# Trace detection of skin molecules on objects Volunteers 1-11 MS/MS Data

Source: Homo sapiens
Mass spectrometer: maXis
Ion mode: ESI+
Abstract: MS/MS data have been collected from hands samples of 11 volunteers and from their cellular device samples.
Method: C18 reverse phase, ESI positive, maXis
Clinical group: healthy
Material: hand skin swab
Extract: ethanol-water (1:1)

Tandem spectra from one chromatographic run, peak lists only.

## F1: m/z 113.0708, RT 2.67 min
BIG PEAKS (> 25 %): 86.0593; 89.5233; 113.0708.

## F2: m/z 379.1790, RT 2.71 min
BIG PEAKS (> 25 %): 361.1668; 379.1764. MID-SIZE PEAKS (5–25 %): 126.0745; 161.8451; 223.0617; 264.9098; 270.0131; 297.8782; 321.8878; 330.8992; 343.0527; 352.2828; 369.0940; 377.1765.

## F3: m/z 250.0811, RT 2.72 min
BIG PEAKS (> 25 %): 109.0621; 130.0650; 149.0889; 157.0848; 157.1183; 179.9851; 191.1104; 203.0791; 212.0964; 219.9478; 229.0903; 231.1177; 250.0821.

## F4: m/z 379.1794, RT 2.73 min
BIG PEAKS (> 25 %): 361.1640; 379.1747. MID-SIZE PEAKS (5–25 %): 99.0508; 135.0522; 175.0486; 187.1201; 238.0784; 295.2121; 327.1511; 354.9234; 357.0924; 362.1653; 377.1759; 377.2083.

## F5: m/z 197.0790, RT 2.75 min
BIG PEAKS (> 25 %): 197.0787. MID-SIZE PEAKS (5–25 %): 106.1019; 120.0800; 151.0283; 154.9636; 156.9613; 162.9832; 168.1525; 173.0125; 174.9752; 175.0722; 185.0488; 192.9487; 194.1856.

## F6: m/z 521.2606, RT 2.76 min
BIG PEAKS (> 25 %): 521.2572. MID-SIZE PEAKS (5–25 %): 127.0344; 157.0934; 217.1106; 223.1004; 247.9339; 303.0079; 308.9184; 349.9499; 406.1176; 487.4461; 498.4856; 503.2751; 519.3116.

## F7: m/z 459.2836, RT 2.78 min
BIG PEAKS (> 25 %): 89.0584; 131.0679; 133.0871; 135.1028; 177.1099; 265.1749; 279.1180; 293.0438; 415.2475. MID-SIZE PEAKS (5–25 %): 87.0414; 134.0898; 179.1294; 414.0390; 415.2833.

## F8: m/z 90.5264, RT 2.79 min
BIG PEAKS (> 25 %): 79.0179; 88.0235. MID-SIZE PEAKS (5–25 %): 79.5236; 84.4886; 85.5136; 88.5210; 90.5251. SMALL PEAKS (≤ 5 %): 77.7932.

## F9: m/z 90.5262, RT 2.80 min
BIG PEAKS (> 25 %): 79.0137; 88.0229. MID-SIZE PEAKS (5–25 %): 88.5772.

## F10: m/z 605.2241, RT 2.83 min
BIG PEAKS (> 25 %): 177.1096; 210.9076; 221.0227; 284.1181; 374.0856; 546.1452; 592.0543; 605.2258. MID-SIZE PEAKS (5–25 %): 397.1216; 521.2711; 526.7526; 528.0224; 537.0317; 603.1052.

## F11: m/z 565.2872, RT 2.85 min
BIG PEAKS (> 25 %): 565.2838. MID-SIZE PEAKS (5–25 %): 120.0667; 157.1081; 474.5518; 487.7528; 507.0470; 554.7865. SMALL PEAKS (≤ 5 %): 205.1445; 390.8522; 411.1989; 499.1822; 512.0483; 563.1281; 563.3483.

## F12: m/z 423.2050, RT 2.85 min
BIG PEAKS (> 25 %): 421.2018; 423.2033. MID-SIZE PEAKS (5–25 %): 120.0820; 167.0708; 189.0536; 220.2337; 250.1179; 312.8786; 313.2079; 331.2461; 345.0000; 358.8979; 360.9090; 405.1822.

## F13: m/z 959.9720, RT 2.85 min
BIG PEAKS (> 25 %): 225.1933; 239.9258; 422.7652; 572.5878; 688.9643; 704.7304; 776.3132; 779.3306; 793.8221; 895.7888; 950.4946; 959.9666. MID-SIZE PEAKS (5–25 %): 446.1648; 553.0686.

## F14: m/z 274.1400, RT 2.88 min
BIG PEAKS (> 25 %): 246.1516; 267.1216; 272.1772; 274.1372. MID-SIZE PEAKS (5–25 %): 203.0731; 216.9374; 264.0522.

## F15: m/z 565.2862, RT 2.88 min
BIG PEAKS (> 25 %): 565.2782. MID-SIZE PEAKS (5–25 %): 189.0399; 193.0561; 228.1847; 254.1063; 297.9052; 344.1951; 391.1667; 392.1389; 404.3472; 444.2343; 521.8700; 549.8925; 563.1350.

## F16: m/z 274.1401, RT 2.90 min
BIG PEAKS (> 25 %): 250.0332; 254.9569; 260.9140; 267.1219; 274.1426. MID-SIZE PEAKS (5–25 %): 216.9464; 217.9435; 257.0667.

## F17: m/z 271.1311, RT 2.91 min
BIG PEAKS (> 25 %): 109.0288; 109.0682; 133.1037; 159.9705; 163.1430; 175.0957; 180.0090; 196.0793; 196.1498; 213.1316; 223.0289; 230.9422; 250.0332; 271.1306.

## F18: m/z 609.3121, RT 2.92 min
BIG PEAKS (> 25 %): 609.3077. MID-SIZE PEAKS (5–25 %): 600.0424. SMALL PEAKS (≤ 5 %): 226.9642; 272.9594; 305.2417; 323.0988; 370.9767; 413.2997; 470.0965; 528.0139; 531.4470; 593.9050; 605.9568; 607.1641.

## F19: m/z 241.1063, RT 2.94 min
BIG PEAKS (> 25 %): 241.1046. MID-SIZE PEAKS (5–25 %): 89.0646; 101.9518; 136.0757; 178.9940; 179.9879; 195.0291; 201.1904; 209.2503; 213.0971; 217.0932; 220.0600. SMALL PEAKS (≤ 5 %): 169.0875; 233.0115.

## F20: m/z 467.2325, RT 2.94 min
BIG PEAKS (> 25 %): 467.2292. MID-SIZE PEAKS (5–25 %): 169.0332; 271.1289; 335.1095; 355.8945; 386.2349; 397.3321; 401.1192; 408.8760; 430.8770; 450.2205; 451.1526; 465.2328. SMALL PEAKS (≤ 5 %): 293.1023.

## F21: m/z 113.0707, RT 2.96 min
BIG PEAKS (> 25 %): 86.0598; 110.0114.

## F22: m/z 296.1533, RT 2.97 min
BIG PEAKS (> 25 %): 296.1513. MID-SIZE PEAKS (5–25 %): 95.0190; 135.0429; 153.1277; 191.1132; 198.9314; 205.0139; 251.2362; 251.8955; 255.2240; 271.8759; 293.1226.

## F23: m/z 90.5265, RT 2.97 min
BIG PEAKS (> 25 %): 79.0157; 88.0216. MID-SIZE PEAKS (5–25 %): 76.6660; 79.2774; 88.1230.

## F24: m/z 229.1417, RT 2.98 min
BIG PEAKS (> 25 %): 119.0817; 205.1392; 229.1395. MID-SIZE PEAKS (5–25 %): 123.0425; 156.1152; 189.1250; 202.9941; 223.2757. SMALL PEAKS (≤ 5 %): 152.8252.

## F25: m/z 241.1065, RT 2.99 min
BIG PEAKS (> 25 %): 241.1050. MID-SIZE PEAKS (5–25 %): 95.0849; 125.0983; 153.0933; 166.8835; 178.9620; 181.0862; 200.9731; 219.0462; 225.0624.

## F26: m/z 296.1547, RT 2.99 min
BIG PEAKS (> 25 %): 157.0884; 165.1281; 179.1004; 275.0630; 296.1530. MID-SIZE PEAKS (5–25 %): 106.8510; 185.1095; 239.0583; 239.2459; 257.2464; 257.2711; 270.9127; 277.1284; 281.0924.

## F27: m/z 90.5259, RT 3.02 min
BIG PEAKS (> 25 %): 79.0154; 87.9736; 88.0215.

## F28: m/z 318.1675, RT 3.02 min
BIG PEAKS (> 25 %): 318.1648. MID-SIZE PEAKS (5–25 %): 316.1675. SMALL PEAKS (≤ 5 %): 178.0531; 185.0526; 192.1014; 193.0426; 236.0755; 241.1384; 242.0008; 273.1169; 274.1170; 312.2060; 316.2108; 316.6602.

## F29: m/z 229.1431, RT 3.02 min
BIG PEAKS (> 25 %): 229.1408. MID-SIZE PEAKS (5–25 %): 110.1031; 162.9527; 168.9555; 170.9624; 182.9429; 186.9540; 209.9181; 211.9835; 212.9314; 212.9662.

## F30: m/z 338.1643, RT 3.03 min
BIG PEAKS (> 25 %): 338.1621. MID-SIZE PEAKS (5–25 %): 144.0781; 157.0908; 179.0737; 235.9227; 238.8768; 255.0841; 270.9093; 274.8881; 293.1667; 301.1515; 310.9982; 336.1508. SMALL PEAKS (≤ 5 %): 306.1107.

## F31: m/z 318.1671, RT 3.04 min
BIG PEAKS (> 25 %): 318.1660. MID-SIZE PEAKS (5–25 %): 132.0527; 133.1062; 193.0731; 224.9640; 241.0767; 243.0912; 272.9067; 273.9657; 288.1082; 306.9989. SMALL PEAKS (≤ 5 %): 163.0645; 201.0098; 261.8951.

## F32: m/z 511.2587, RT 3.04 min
BIG PEAKS (> 25 %): 511.2539. MID-SIZE PEAKS (5–25 %): 181.0473; 216.0804; 227.1139; 234.7451; 333.9672; 341.2429; 359.8752; 383.0129; 446.8590; 451.2126; 465.5021; 493.2421; 504.8380.

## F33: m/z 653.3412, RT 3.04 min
BIG PEAKS (> 25 %): 653.3342. MID-SIZE PEAKS (5–25 %): 155.0782; 181.0554; 265.0491; 332.8450; 396.8326; 411.9663; 431.1701; 469.2084; 475.4240; 504.9364; 558.1045; 591.3532; 650.5868.

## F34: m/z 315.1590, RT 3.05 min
BIG PEAKS (> 25 %): 133.0892; 166.0893; 253.0490; 261.9176; 291.1239; 307.1681; 315.1573. MID-SIZE PEAKS (5–25 %): 181.0434; 189.0403; 210.1113; 229.9492; 271.1386; 273.1236; 283.1402.

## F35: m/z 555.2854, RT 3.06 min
BIG PEAKS (> 25 %): 555.2824. SMALL PEAKS (≤ 5 %): 91.0236; 273.1040; 323.8500; 358.3263; 395.3998; 405.1084; 438.0780; 448.3277; 493.0435; 537.2676; 538.2747; 541.9105; 549.7026.

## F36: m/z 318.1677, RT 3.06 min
BIG PEAKS (> 25 %): 318.1651. MID-SIZE PEAKS (5–25 %): 123.8380; 187.0902; 187.9781; 211.8910; 217.0961; 239.0891; 275.9908; 295.9148; 298.8953; 316.1496. SMALL PEAKS (≤ 5 %): 224.8776; 259.8232; 316.2925.

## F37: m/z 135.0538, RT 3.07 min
BIG PEAKS (> 25 %): 103.9456; 135.0528.

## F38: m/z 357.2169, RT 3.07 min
BIG PEAKS (> 25 %): 216.1185; 351.6599; 357.2128. MID-SIZE PEAKS (5–25 %): 90.9762; 115.0407; 123.0778; 133.0879; 143.0964; 202.1143; 233.0722; 250.1553; 296.8632; 327.1728; 350.8958.

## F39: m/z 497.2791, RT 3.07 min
BIG PEAKS (> 25 %): 145.0679; 147.0484; 148.0527; 191.0711; 235.1030; 284.7255; 393.8392; 495.2747. MID-SIZE PEAKS (5–25 %): 87.0435; 103.0251; 104.9986; 181.0488; 320.9503; 454.8915.

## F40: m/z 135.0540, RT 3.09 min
BIG PEAKS (> 25 %): 88.0595; 107.9558; 132.0779; 135.0544.

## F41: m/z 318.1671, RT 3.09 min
BIG PEAKS (> 25 %): 89.0585; 177.1107; 318.1665. MID-SIZE PEAKS (5–25 %): 80.0532; 87.0473; 133.0884; 155.1061; 160.0034; 164.1049; 168.1010; 173.1068; 175.0880; 176.9086; 216.9642.

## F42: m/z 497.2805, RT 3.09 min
BIG PEAKS (> 25 %): 77.0112; 103.0284; 145.0673; 147.0475; 279.1219; 279.1451. MID-SIZE PEAKS (5–25 %): 136.0734; 159.1015; 165.0311; 165.0582; 184.1393; 191.0723; 235.0994; 490.7760.

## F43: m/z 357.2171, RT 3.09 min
BIG PEAKS (> 25 %): 123.1241; 143.0931; 184.1285; 216.1207; 250.1545; 251.1701; 338.8809; 357.2131. MID-SIZE PEAKS (5–25 %): 140.1402; 159.0614; 173.0780; 197.1010; 202.1163; 258.0086.

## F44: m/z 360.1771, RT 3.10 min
BIG PEAKS (> 25 %): 250.1498; 360.1754. MID-SIZE PEAKS (5–25 %): 116.0434; 134.1039; 149.0671; 181.0487; 227.1739; 251.1586; 278.0862; 291.6977; 298.0637; 299.0293; 327.1690; 357.7243.

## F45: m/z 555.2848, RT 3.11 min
BIG PEAKS (> 25 %): 555.2812. MID-SIZE PEAKS (5–25 %): 537.2787. SMALL PEAKS (≤ 5 %): 254.1070; 276.1462; 303.1674; 306.8772; 343.1053; 390.8886; 454.0861; 465.9875; 475.2596; 538.2709; 552.2752; 552.9578.

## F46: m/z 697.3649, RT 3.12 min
BIG PEAKS (> 25 %): 697.3578. MID-SIZE PEAKS (5–25 %): 223.1333; 388.9368; 430.4232; 443.8081; 511.2894; 534.5006; 567.8496; 582.9489; 585.3524; 589.4689; 618.2189; 642.0624; 651.7800.

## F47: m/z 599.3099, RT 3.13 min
BIG PEAKS (> 25 %): 599.3066. MID-SIZE PEAKS (5–25 %): 581.2980. SMALL PEAKS (≤ 5 %): 409.9704; 425.9287; 428.8604; 433.7715; 438.9773; 459.0109; 470.0099; 483.8390; 561.6055; 569.1910; 582.2980; 583.2172.

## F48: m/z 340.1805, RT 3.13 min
BIG PEAKS (> 25 %): 340.1773. MID-SIZE PEAKS (5–25 %): 188.0952; 232.1348; 337.6773; 338.1681. SMALL PEAKS (≤ 5 %): 131.0832; 135.0544; 210.0795; 223.8139; 264.0527; 299.0740; 307.1034; 323.8283; 331.2032.

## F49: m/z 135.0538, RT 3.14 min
BIG PEAKS (> 25 %): 125.0315; 135.0511.

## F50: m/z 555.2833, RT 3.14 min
BIG PEAKS (> 25 %): 553.2784; 555.2785. MID-SIZE PEAKS (5–25 %): 147.0440; 201.1226; 288.9425; 300.0654; 321.6987; 401.4656; 437.4993; 445.3340; 456.2369; 537.0182; 539.0018; 553.5186.

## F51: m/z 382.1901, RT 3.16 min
BIG PEAKS (> 25 %): 382.1913. MID-SIZE PEAKS (5–25 %): 117.8823; 192.9430; 205.0906; 217.0372; 247.0857; 248.1385; 259.1053; 356.8665; 364.1812; 367.2353; 369.1129; 370.6774; 374.7821.

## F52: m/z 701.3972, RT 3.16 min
BIG PEAKS (> 25 %): 701.3917. SMALL PEAKS (≤ 5 %): 135.0589; 294.9128; 305.1648; 362.3730; 484.4469; 486.8005; 539.5880; 547.1960; 593.2984; 603.1929; 626.6232; 698.8405; 699.6767.

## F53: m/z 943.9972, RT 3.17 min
BIG PEAKS (> 25 %): 941.0394; 943.9897. MID-SIZE PEAKS (5–25 %): 107.9660; 365.1269; 411.3162; 542.5488; 603.1910; 664.2679; 699.1296; 800.9102; 810.9151; 853.3268; 878.5627; 924.4872.

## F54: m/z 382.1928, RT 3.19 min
BIG PEAKS (> 25 %): 99.0448; 135.0197; 149.0549; 173.1355; 183.1043; 193.1117; 197.1037; 219.1256; 245.0735; 263.0807; 267.1741; 347.0982; 367.2367; 368.8304.

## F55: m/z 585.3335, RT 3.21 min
BIG PEAKS (> 25 %): 132.0983; 145.0715; 147.0472; 191.0714; 192.0727; 233.1296; 233.1630; 234.1146; 235.0967; 421.1355; 425.1039; 478.0290; 583.3266; 585.3291.

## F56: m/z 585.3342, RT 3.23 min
BIG PEAKS (> 25 %): 101.0461; 121.0277; 145.0643; 147.0446; 148.0443; 165.0565; 186.1310; 191.0738; 222.9875; 235.1020; 279.1301; 355.1143; 510.9966; 585.3385.

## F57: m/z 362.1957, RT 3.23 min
BIG PEAKS (> 25 %): 89.0640; 113.1140; 133.0854; 135.0937; 175.0985; 177.1097; 199.1283; 204.1348; 260.9496; 329.1938; 340.7176. MID-SIZE PEAKS (5–25 %): 91.0748; 221.1334; 263.0743.

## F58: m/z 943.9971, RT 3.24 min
BIG PEAKS (> 25 %): 338.3758; 384.2009; 943.9922. MID-SIZE PEAKS (5–25 %): 255.1128; 402.4824; 465.1373; 636.0385; 690.3286; 697.8582; 765.1004; 770.7773; 779.4707; 822.7845; 939.4484.

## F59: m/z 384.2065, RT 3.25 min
BIG PEAKS (> 25 %): 384.2048. MID-SIZE PEAKS (5–25 %): 90.0661; 169.0566; 352.8099; 373.2175; 373.7133. SMALL PEAKS (≤ 5 %): 170.0848; 182.0512; 189.0487; 315.1584; 359.6794; 361.6775; 381.7042; 382.1968.

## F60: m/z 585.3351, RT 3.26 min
BIG PEAKS (> 25 %): 147.0454; 191.0720; 201.0552; 330.6646; 379.0031; 393.0308; 518.7051; 542.2443. MID-SIZE PEAKS (5–25 %): 186.9244; 235.0988; 434.4725; 540.2224; 542.7585; 549.4606.

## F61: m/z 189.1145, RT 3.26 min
BIG PEAKS (> 25 %): 97.1032; 104.9518; 109.0976; 125.0953; 143.1012; 152.1696; 152.9508; 171.1021; 172.1053; 172.2027; 179.0634.

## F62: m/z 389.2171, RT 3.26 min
BIG PEAKS (> 25 %): 355.1652; 366.1701; 389.2115. MID-SIZE PEAKS (5–25 %): 132.0780; 133.0535; 159.1167; 168.0547; 188.1064; 195.0988; 256.1275; 294.1932; 356.1801; 366.6837; 370.8735.

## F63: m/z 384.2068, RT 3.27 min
BIG PEAKS (> 25 %): 384.2035. MID-SIZE PEAKS (5–25 %): 124.0804; 131.0719; 133.0846; 147.0947; 155.0907; 167.0763; 173.1068; 177.1136; 221.1338; 354.1505; 373.2173; 381.6985; 382.2057.

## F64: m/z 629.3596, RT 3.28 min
BIG PEAKS (> 25 %): 117.0891; 147.0464; 189.0915; 191.0722; 235.1002; 399.3606; 444.0678; 547.3783; 627.3552. MID-SIZE PEAKS (5–25 %): 103.0199; 146.0665; 236.1063; 279.1301; 293.1807.

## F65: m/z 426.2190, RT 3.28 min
BIG PEAKS (> 25 %): 426.2138. MID-SIZE PEAKS (5–25 %): 89.0609; 214.0505; 265.1593; 276.1461; 298.1669; 318.1558; 323.1382; 361.1102; 365.1997; 367.9986; 382.1223; 388.9524; 415.7318.

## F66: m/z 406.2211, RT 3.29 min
BIG PEAKS (> 25 %): 406.2168. MID-SIZE PEAKS (5–25 %): 89.0590; 395.2183; 403.7092. SMALL PEAKS (≤ 5 %): 133.0879; 166.0906; 218.1113; 233.0723; 254.1545; 329.0173; 363.1574; 389.2122; 403.2119; 404.2010.

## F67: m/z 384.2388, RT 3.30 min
BIG PEAKS (> 25 %): 89.0578; 102.0200; 120.0777; 133.0867; 155.0997; 163.9672; 170.1104; 175.1563; 177.1137; 221.1423; 243.1693; 291.1134; 316.9964; 382.1451.

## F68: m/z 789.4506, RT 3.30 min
BIG PEAKS (> 25 %): 789.4456. MID-SIZE PEAKS (5–25 %): 321.1316; 376.1965; 511.4999; 522.2114; 566.2952; 658.9579; 692.0955; 698.4410; 704.3457; 711.0493; 719.0000; 785.3694; 786.4154.

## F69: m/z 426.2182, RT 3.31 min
BIG PEAKS (> 25 %): 426.2178. MID-SIZE PEAKS (5–25 %): 89.0533; 177.1069; 199.0939; 217.1017; 218.1051; 239.1565; 243.1003; 253.1216; 264.1559; 276.0929; 293.1156; 385.1954; 395.0711.

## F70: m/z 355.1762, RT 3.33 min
BIG PEAKS (> 25 %): 89.0575; 102.0641; 121.0998; 144.0817; 155.0970; 166.0957; 199.1240; 210.1094; 221.1379; 232.1346; 241.0919; 313.2151; 346.1944; 348.1905.

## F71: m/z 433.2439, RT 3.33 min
BIG PEAKS (> 25 %): 433.2412. MID-SIZE PEAKS (5–25 %): 129.1705; 137.0587; 259.0764; 322.9088; 323.2413; 331.9417; 341.9151; 391.2040; 395.2173; 406.2174; 409.8814; 412.1919; 414.2003.

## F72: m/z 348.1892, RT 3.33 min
BIG PEAKS (> 25 %): 80.0566; 103.0208; 133.0858; 139.0779; 145.0643; 146.0855; 147.0458; 155.0929; 177.1134; 195.0983; 203.1299; 216.1107; 239.1010; 325.6523.

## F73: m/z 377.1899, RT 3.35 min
BIG PEAKS (> 25 %): 377.1854. MID-SIZE PEAKS (5–25 %): 124.0836; 133.0853; 173.0646; 188.0990; 198.0904; 212.1309; 254.1413; 267.0730; 298.9153; 322.1550; 322.9301; 368.1848; 374.6874.

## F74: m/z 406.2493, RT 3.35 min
BIG PEAKS (> 25 %): 89.0586; 111.0692; 131.0704; 133.0851; 155.1032; 177.1134; 199.1259; 221.1408; 243.8729; 347.2164; 374.6856; 385.1692; 391.1859; 406.2497.

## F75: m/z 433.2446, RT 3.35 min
BIG PEAKS (> 25 %): 433.2387. MID-SIZE PEAKS (5–25 %): 174.0314; 184.9766; 265.9366; 327.0641; 340.3501; 347.2016; 371.0946; 380.8861; 399.1888; 399.2246; 403.9276; 410.1756; 426.2319.

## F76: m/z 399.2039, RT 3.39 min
BIG PEAKS (> 25 %): 399.2002. SMALL PEAKS (≤ 5 %): 166.0976; 188.0982; 191.0721; 193.9503; 226.1026; 232.1334; 235.0685; 298.8921; 370.2008; 370.7018; 397.1342; 397.2012; 397.2927.

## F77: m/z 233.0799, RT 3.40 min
BIG PEAKS (> 25 %): 108.9958; 233.0778. MID-SIZE PEAKS (5–25 %): 157.0587; 180.8562; 209.9472; 231.0394.

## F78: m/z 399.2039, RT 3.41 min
BIG PEAKS (> 25 %): 399.2010. SMALL PEAKS (≤ 5 %): 115.0920; 133.0881; 144.0798; 177.1118; 232.1286; 239.1200; 252.0789; 278.9228; 305.1446; 358.1571; 388.2076; 396.1954; 397.2031.

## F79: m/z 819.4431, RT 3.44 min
BIG PEAKS (> 25 %): 819.4357. MID-SIZE PEAKS (5–25 %): 149.0428; 292.1257; 303.1637; 405.1602; 478.0598; 519.1756; 554.7312; 638.9813; 673.2848; 696.1884; 711.2725; 758.6282; 782.6946.

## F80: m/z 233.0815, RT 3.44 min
BIG PEAKS (> 25 %): 135.0521; 203.0791; 214.9416; 233.0802. MID-SIZE PEAKS (5–25 %): 204.8914.

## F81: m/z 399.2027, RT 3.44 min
BIG PEAKS (> 25 %): 399.2028. MID-SIZE PEAKS (5–25 %): 99.1022; 117.0912; 124.0771; 133.0853; 166.0863; 168.1061; 177.1070; 188.1016; 199.1303; 217.1282; 236.0786; 372.1419; 382.1881.

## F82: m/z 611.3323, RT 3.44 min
BIG PEAKS (> 25 %): 133.0849; 611.3270. MID-SIZE PEAKS (5–25 %): 89.0627; 125.0582; 221.1378; 317.1878; 335.1385; 514.8072; 530.1133; 578.0605; 600.3386; 600.8218; 608.8649; 609.3259.

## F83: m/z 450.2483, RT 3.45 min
BIG PEAKS (> 25 %): 124.0815; 133.0970; 146.0953; 177.1137; 221.1381; 243.1439; 265.1624; 277.1019; 349.1765; 353.9572; 387.2516; 419.1993; 429.1902; 435.2350.

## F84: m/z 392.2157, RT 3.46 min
BIG PEAKS (> 25 %): 102.0621; 103.0208; 133.0869; 141.0715; 145.0671; 147.0485; 155.0947; 189.0925; 190.1052; 191.0726; 194.0892; 206.1143; 216.1092; 226.1017.

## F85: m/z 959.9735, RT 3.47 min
BIG PEAKS (> 25 %): 262.1104; 546.7818; 596.7282; 637.9754; 731.7321; 745.7652; 759.3889; 801.1971; 809.0526; 837.2631; 849.9428; 868.7452; 915.7573; 959.9643.

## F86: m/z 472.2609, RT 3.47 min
BIG PEAKS (> 25 %): 199.0958; 472.2548. MID-SIZE PEAKS (5–25 %): 123.0666; 133.0899; 134.0899; 232.1315; 233.0656; 293.1495; 398.1763; 443.7485; 451.2141; 451.7149; 452.7172; 470.2506.

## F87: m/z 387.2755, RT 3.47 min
BIG PEAKS (> 25 %): 96.0394; 124.0792; 133.0853; 145.0704; 147.0438; 162.0778; 191.0795; 205.1313; 218.0874; 248.0902; 299.1321; 314.8469; 361.2380; 370.8802.

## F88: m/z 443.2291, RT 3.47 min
BIG PEAKS (> 25 %): 443.2277. MID-SIZE PEAKS (5–25 %): 133.0830; 238.1198; 305.1428; 434.2238; 440.2173; 440.7218. SMALL PEAKS (≤ 5 %): 166.0919; 175.0562; 198.0765; 227.1076; 321.1457; 414.7356; 415.4325.

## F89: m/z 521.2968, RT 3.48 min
BIG PEAKS (> 25 %): 521.2923. SMALL PEAKS (≤ 5 %): 102.0522; 168.9839; 208.1009; 255.1254; 270.2027; 300.1549; 374.8901; 384.6571; 402.8176; 404.1559; 440.9296; 494.6740; 503.8507.

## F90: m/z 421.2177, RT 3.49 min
BIG PEAKS (> 25 %): 421.2146. MID-SIZE PEAKS (5–25 %): 89.0595; 103.0653; 177.1154; 178.1222; 199.1333; 221.1362; 227.0928; 228.1280; 237.1156; 261.1302; 360.2524; 412.4830; 416.4185.

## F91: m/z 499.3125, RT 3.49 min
BIG PEAKS (> 25 %): 86.0996; 133.0809; 165.8906; 173.1171; 177.1119; 227.0539; 261.1584; 309.1806; 383.0322; 418.2266; 471.8960; 480.9035; 487.5075; 499.3095.
